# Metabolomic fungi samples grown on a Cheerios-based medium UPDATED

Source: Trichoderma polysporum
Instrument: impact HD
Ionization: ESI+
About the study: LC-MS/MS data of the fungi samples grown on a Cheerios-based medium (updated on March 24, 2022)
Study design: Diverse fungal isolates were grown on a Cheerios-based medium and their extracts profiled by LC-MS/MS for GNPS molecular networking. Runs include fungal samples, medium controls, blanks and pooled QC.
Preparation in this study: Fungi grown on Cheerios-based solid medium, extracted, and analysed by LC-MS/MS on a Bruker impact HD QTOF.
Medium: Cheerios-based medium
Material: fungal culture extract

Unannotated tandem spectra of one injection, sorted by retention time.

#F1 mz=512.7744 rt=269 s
349.1846 [12]
405.7272 [10]
488.7639 [16]
489.2656 [10]
497.7698 [64]
498.2719 [42]
498.7727 [15]
503.7694 [24]
504.2711 [15]
512.7747 [100]

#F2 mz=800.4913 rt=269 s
136.0762 [15]
270.1442 [25]
291.1334 [41]
341.1848 [20]
355.1987 [24]
404.2205 [64]
489.2720 [100]
490.2738 [31]
602.3533 [23]
687.4055 [21]

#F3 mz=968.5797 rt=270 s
291.1335 [16]
404.2186 [37]
489.2711 [100]
490.2742 [26]
602.3543 [42]
603.3577 [14]
687.4067 [74]
688.4119 [30]
689.4138 [7]
800.4938 [10]

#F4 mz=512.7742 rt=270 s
349.1856 [11]
405.7271 [8]
488.7637 [17]
489.2665 [11]
497.7698 [53]
498.2701 [30]
498.7724 [13]
503.7693 [22]
504.2718 [11]
512.7747 [100]

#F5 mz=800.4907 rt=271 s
256.1284 [74]
270.1460 [47]
282.1807 [47]
291.1328 [38]
341.1827 [100]
355.1975 [46]
404.2175 [52]
426.2368 [57]
489.2729 [100]
507.3286 [39]

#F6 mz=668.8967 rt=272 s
199.1076 [16]
229.1550 [100]
230.1580 [17]
270.1449 [43]
299.1729 [13]
355.1979 [63]
356.2026 [13]
440.2502 [39]
441.2512 [13]
653.3623 [19]

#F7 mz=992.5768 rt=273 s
270.1451 [4]
355.1970 [12]
440.2500 [10]
454.2674 [6]
651.3810 [4]
653.3605 [8]
738.4203 [5]
821.4696 [4]
823.4658 [6]
992.5793 [100]

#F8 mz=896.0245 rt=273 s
270.1456 [21]
282.1809 [28]
355.1968 [75]
454.2663 [83]
455.2697 [24]
667.3782 [33]
669.3922 [100]
670.3956 [38]
752.4380 [25]
837.4848 [25]

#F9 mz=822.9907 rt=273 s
286.1408 [38]
296.1942 [54]
355.1984 [47]
371.1939 [100]
437.1957 [45]
440.2503 [36]
456.2456 [42]
470.2605 [46]
507.3297 [30]
669.3835 [39]

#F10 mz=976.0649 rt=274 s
355.1992 [86]
440.2522 [100]
454.2661 [34]
653.3621 [66]
738.4131 [54]
739.4197 [32]
823.4700 [69]
824.4723 [31]
842.4894 [89]
843.4892 [33]

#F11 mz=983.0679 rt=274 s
355.1978 [82]
440.2506 [100]
454.2688 [33]
653.3611 [78]
738.4135 [77]
823.4667 [84]
824.4745 [36]
856.5039 [78]
857.4971 [73]
858.5002 [34]

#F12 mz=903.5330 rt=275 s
270.1474 [35]
355.1981 [93]
454.2658 [100]
667.3748 [49]
682.4269 [35]
683.4108 [98]
684.4150 [38]
752.4322 [38]
837.4846 [37]
838.4872 [28]
